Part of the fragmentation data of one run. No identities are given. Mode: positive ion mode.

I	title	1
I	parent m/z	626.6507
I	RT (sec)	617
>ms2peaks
  184.8898  6.3
  190.9008  6.3
  457.9856  6.0
  476.9953  8.5
  478.9967  6.8
  540.0120  9.7
  541.0054  13.8
  542.0057  12.2
  559.0103  6.2
  560.0240  8.5
  622.0339  9.4
  623.0300  85.2
  624.0338  100.0
  625.0302  7.3
//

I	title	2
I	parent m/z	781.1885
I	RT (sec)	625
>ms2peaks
  223.0624  6.0
  299.0591  8.1
  300.0596  4.7
  301.0615  6.8
  355.0701  16.5
  356.0699  10.3
  357.0693  10.8
  359.0300  5.3
  360.0309  6.0
  361.0239  5.4
  373.0963  4.7
  430.0906  3.7
  431.0903  3.6
  781.1852  100.0
//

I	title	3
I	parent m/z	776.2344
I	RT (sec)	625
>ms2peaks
  223.0639  34.0
  225.0432  11.2
  281.0531  16.6
  285.0085  22.3
  299.0616  38.4
  300.0625  13.9
  341.0188  13.4
  355.0688  100.0
  356.0696  32.8
  357.0692  23.8
  359.0292  39.9
  360.0278  16.3
  371.1010  47.2
  429.0883  31.2
//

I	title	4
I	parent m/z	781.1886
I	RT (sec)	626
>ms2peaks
  223.0635  5.6
  287.0075  3.6
  299.0635  9.5
  300.0617  4.9
  301.0612  5.3
  355.0711  12.4
  356.0702  11.4
  357.0673  15.9
  358.0670  5.5
  359.0318  6.2
  361.0262  4.9
  371.1019  3.8
  373.0952  4.4
  781.1868  100.0
//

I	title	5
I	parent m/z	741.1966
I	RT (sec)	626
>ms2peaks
  149.0447  22.3
  167.0548  29.0
  221.0846  17.6
  225.0434  17.7
  239.0953  31.0
  281.0512  41.4
  299.0618  100.0
  300.0638  30.5
  301.0597  19.0
  341.0201  15.6
  344.9760  18.4
  355.0720  21.6
  359.0288  51.0
  415.0377  28.7
//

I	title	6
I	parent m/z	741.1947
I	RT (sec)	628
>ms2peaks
  149.0452  28.7
  167.0555  40.3
  221.0873  20.4
  225.0407  34.3
  239.0944  63.6
  281.0520  59.0
  299.0616  100.0
  300.0627  39.3
  301.0596  20.2
  341.0185  35.2
  344.9789  22.7
  355.0733  19.4
  359.0301  62.8
  415.0383  24.3
//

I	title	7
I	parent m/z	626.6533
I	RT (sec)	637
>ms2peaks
  190.9009  5.9
  299.0612  12.9
  355.0700  7.2
  394.9702  7.5
  456.9865  7.4
  475.9997  5.3
  477.9952  7.2
  478.9900  8.7
  541.0073  12.9
  542.0142  12.6
  622.0292  6.4
  623.0306  100.0
  624.0319  93.7
  625.0310  9.9
//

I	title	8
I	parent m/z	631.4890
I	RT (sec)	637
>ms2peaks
  109.0642  5.1
  224.0659  4.8
  237.0742  5.2
  267.0038  7.1
  299.0601  7.9
  355.0730  5.5
  357.0669  6.4
  629.4800  5.6
  629.5391  5.6
  631.4929  100.0
//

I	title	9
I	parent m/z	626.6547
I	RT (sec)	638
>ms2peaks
  285.0104  6.1
  299.0623  6.1
  331.9591  6.8
  333.9424  4.7
  355.0637  8.0
  476.9844  5.6
  479.0009  5.2
  541.0035  19.4
  542.0184  5.9
  559.0268  11.5
  622.0256  7.8
  623.0316  100.0
  624.0345  97.3
  625.0382  9.4
//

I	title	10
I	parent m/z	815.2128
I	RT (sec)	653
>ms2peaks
  149.0437  21.8
  167.0559  13.3
  221.0841  19.9
  225.0411  17.4
  239.0964  38.8
  281.0510  18.7
  285.0111  21.5
  299.0634  45.7
  300.0627  13.8
  355.0710  100.0
  356.0724  37.2
  357.0689  13.3
  359.0284  23.6
  415.0408  22.2
//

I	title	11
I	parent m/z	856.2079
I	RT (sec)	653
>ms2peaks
  285.0101  13.0
  299.0640  20.0
  301.0605  16.4
  355.0701  37.6
  356.0715  38.9
  357.0683  54.0
  358.0681  27.3
  359.0319  13.5
  360.0291  12.7
  361.0272  17.1
  372.1046  16.5
  373.0982  13.7
  431.0856  16.0
  856.2067  100.0
//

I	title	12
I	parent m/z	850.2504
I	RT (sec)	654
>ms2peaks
  223.0637  21.3
  281.0508  12.8
  285.0105  18.8
  299.0622  34.4
  341.0183  11.2
  355.0704  100.0
  356.0707  35.4
  357.0688  21.1
  359.0292  32.1
  360.0296  11.2
  371.1023  30.1
  372.1012  9.5
  429.0894  23.0
  430.0906  11.2
//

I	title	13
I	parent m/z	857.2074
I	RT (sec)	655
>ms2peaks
  190.9007  8.4
  223.0630  9.7
  299.0626  9.2
  355.0699  14.8
  356.0666  17.0
  357.0662  34.7
  358.0699  13.9
  359.0656  8.5
  361.0266  7.3
  373.0993  13.4
  375.0956  7.6
  431.0885  6.7
  855.2070  100.0
  857.2039  67.1
//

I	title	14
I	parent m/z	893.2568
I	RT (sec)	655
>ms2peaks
  223.0638  23.1
  239.0925  18.1
  281.0542  16.7
  285.0089  16.6
  299.0629  34.6
  355.0710  100.0
  356.0709  48.0
  357.0673  19.0
  359.0285  23.9
  360.0313  17.2
  371.1033  29.4
  429.0916  31.4
  430.0865  23.6
  445.1176  16.6
//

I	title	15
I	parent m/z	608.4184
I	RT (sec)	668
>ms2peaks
  164.9225  4.6
  249.1018  4.8
  608.4197  100.0
//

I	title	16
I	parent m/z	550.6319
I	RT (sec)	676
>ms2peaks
  123.0406  8.4
  179.0727  4.9
  181.9501  6.0
  249.1094  4.8
  298.3430  6.2
  299.0674  4.8
  307.1514  5.6
  355.0786  4.7
  385.1884  6.2
  493.9979  5.6
  548.3069  5.1
  548.3985  8.3
  548.5185  4.7
  550.6264  100.0
//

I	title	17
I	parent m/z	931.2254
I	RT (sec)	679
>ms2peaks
  300.0571  11.8
  355.0690  21.6
  356.0697  33.2
  357.0680  37.6
  358.0707  27.2
  360.0292  14.5
  361.0295  15.2
  362.0283  12.6
  371.0976  13.4
  373.0991  17.8
  431.0870  15.3
  432.0856  11.6
  929.2240  100.0
  931.2233  88.7
//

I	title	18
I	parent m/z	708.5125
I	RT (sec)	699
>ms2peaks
  439.2040  8.7
  495.2675  72.6
  496.2690  24.4
  497.2772  5.9
  551.3292  100.0
  552.3332  36.9
  553.3347  7.4
  607.3920  99.8
  608.3973  48.9
  609.3972  9.5
  663.4557  83.8
  664.4567  38.4
  665.4600  10.8
  708.5134  4.6
//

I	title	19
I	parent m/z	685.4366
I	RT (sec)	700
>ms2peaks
  685.4362  100.0
//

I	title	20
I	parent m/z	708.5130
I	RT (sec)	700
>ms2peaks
  439.2048  17.7
  440.2112  4.0
  495.2674  78.2
  496.2694  25.8
  497.2710  4.0
  551.3287  89.1
  552.3325  33.6
  553.3384  6.3
  607.3917  100.0
  608.3955  45.8
  609.3983  9.5
  663.4535  85.7
  664.4567  43.3
  665.4619  12.1
//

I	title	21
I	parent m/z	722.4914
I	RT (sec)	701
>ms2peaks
  495.2677  10.5
  496.2698  3.2
  551.3302  10.4
  552.3327  3.2
  607.3918  9.8
  608.3965  3.4
  663.4533  5.9
  664.4595  3.1
  685.4368  100.0
  686.4410  21.0
//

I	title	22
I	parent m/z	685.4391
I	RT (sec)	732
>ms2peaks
  90.9761  3.5
  132.9855  6.9
  150.9994  3.4
  158.9653  4.4
  184.9853  3.8
  195.0962  3.3
  200.9530  4.0
  209.0803  3.4
  216.9226  9.9
  223.0997  3.3
  235.1288  3.5
  323.1486  3.7
  683.5785  3.3
  685.4347  100.0
//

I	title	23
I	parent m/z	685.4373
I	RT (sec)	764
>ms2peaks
  64.9787  6.6
  90.9760  5.4
  123.0420  10.3
  132.9858  5.2
  135.0051  8.5
  158.9635  17.6
  216.9242  9.9
  223.1004  6.0
  226.9476  12.8
  239.1283  5.6
  312.0384  5.6
  449.2592  5.2
  683.3317  5.2
  685.4362  100.0
//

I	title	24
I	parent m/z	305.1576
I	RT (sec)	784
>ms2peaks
  80.9485  14.3
  205.1231  4.8
  288.1927  5.9
  303.1397  8.3
  305.1570  100.0
//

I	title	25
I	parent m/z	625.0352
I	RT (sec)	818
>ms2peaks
  477.9893  4.9
  540.0062  11.5
  558.0179  4.1
  622.0287  100.0
  623.0316  19.7
//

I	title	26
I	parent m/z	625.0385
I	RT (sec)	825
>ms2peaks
  477.9899  4.5
  540.0065  11.6
  558.0164  3.4
  622.0288  100.0
  623.0320  18.7
//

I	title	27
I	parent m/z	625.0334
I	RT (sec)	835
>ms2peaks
  477.9901  4.4
  540.0070  12.1
  558.0174  4.1
  622.0293  100.0
  623.0320  19.2
//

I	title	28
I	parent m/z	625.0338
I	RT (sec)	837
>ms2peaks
  477.9899  4.5
  540.0064  11.8
  558.0176  3.6
  622.0289  100.0
  623.0322  19.5
//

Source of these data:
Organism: Homo sapiens
Instrument: maXis
Material: blood plasma
Clinical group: HIV+, Lifetime MDD
Mdd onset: After HIV
Data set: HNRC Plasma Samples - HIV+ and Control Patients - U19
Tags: U19, HIV, Depression, Human, Plasma, HNRC
